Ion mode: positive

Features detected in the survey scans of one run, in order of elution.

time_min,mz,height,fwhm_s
6.43,316.228,1.4e4,3
6.43,284.330,2.8e4,3
6.43,278.607,1.1e4,3
6.43,287.608,4.6e3,3
6.43,603.229,3.9e3,3
6.43,301.074,3.9e3,6
6.44,782.563,1.5e4,3
6.44,470.383,1.4e4,3
6.44,279.096,1.2e4,4
6.44,301.608,1.0e4,3
6.44,725.548,9.1e3,2
6.44,581.250,7.4e3,3
6.44,586.241,6.9e3,3
6.44,808.581,6.3e3,3
6.44,341.303,5.5e3,16
6.44,564.261,5.0e3,3
6.44,587.155,4.4e3,3
6.44,780.542,3.7e3,3
6.44,810.592,3.6e3,16
6.44,457.203,1.8e4,2
6.44,536.229,1.2e4,3
6.44,725.556,9.9e3,3
6.44,783.563,5.7e3,3
6.44,252.643,5.1e3,2
6.44,510.768,4.5e3,2
6.44,780.554,4.1e3,2
6.44,548.278,3.9e3,3
6.44,648.211,3.8e3,3
6.44,527.240,3.8e3,2
6.44,366.176,3.7e3,2
6.45,997.554,3.1e4,2
6.45,459.245,2.6e4,3
6.45,498.232,2.1e4,3
6.45,308.295,1.9e4,3
6.45,959.604,1.0e4,2
6.45,518.761,9.9e3,2
6.45,252.146,9.5e3,3
6.45,481.930,8.1e3,2
6.45,981.577,5.9e3,1
6.45,502.517,5.8e3,2
6.45,462.518,4.9e3,2
6.45,293.617,3.6e3,3
6.45,479.284,2.7e4,3
6.45,629.312,2.0e4,6
6.45,435.218,2.0e4,3
6.45,419.248,8.4e3,4
6.46,422.304,2.9e4,3
6.46,372.347,1.8e4,3
6.46,397.271,8.7e3,3
6.46,419.254,7.6e3,4
6.46,539.275,7.5e3,3
6.46,644.263,5.2e3,5
6.46,323.136,4.8e3,2
6.46,540.367,4.4e3,3
6.46,531.289,4.0e3,2
6.46,497.248,1.4e4,3
6.46,512.314,8.5e3,3
6.46,917.590,7.3e3,3
6.46,757.911,6.8e3,3
6.46,489.772,3.8e3,3
6.46,612.323,3.7e3,6
6.47,955.542,2.5e4,3
6.47,289.658,1.6e4,4
6.47,426.731,1.2e4,2
6.47,528.362,9.2e3,4
6.47,999.588,5.6e3,2
6.47,939.566,4.5e3,3
6.47,492.822,3.6e3,3
6.47,524.007,2.6e4,3
6.47,184.073,1.2e4,3
6.47,623.296,1.1e4,3
6.47,510.287,8.7e3,2
6.47,590.330,8.2e3,4
6.47,273.667,7.2e3,3
6.47,314.643,7.2e3,5
6.47,477.774,6.2e3,3
6.47,533.842,5.3e3,3
6.47,770.963,4.6e3,3
6.47,271.650,4.6e3,3
6.47,470.794,4.4e3,3
6.47,801.995,3.6e3,2
6.48,439.793,2.8e4,2
6.48,456.218,2.6e4,4
6.48,913.528,2.4e4,2
6.48,420.286,2.3e4,3
6.48,491.311,1.8e4,2
6.48,322.631,1.7e4,5
6.48,364.260,1.2e4,3
6.48,257.601,1.2e4,3
6.48,717.941,1.1e4,3
6.48,247.630,1.0e4,4
6.48,251.152,9.3e3,3
6.48,230.638,9.2e3,4
6.48,875.584,8.9e3,2
6.48,451.211,8.6e3,4
6.48,508.285,8.4e3,3
6.48,518.776,7.9e3,3
6.48,736.914,7.7e3,2
6.48,282.652,6.9e3,3
6.48,285.297,5.8e3,3
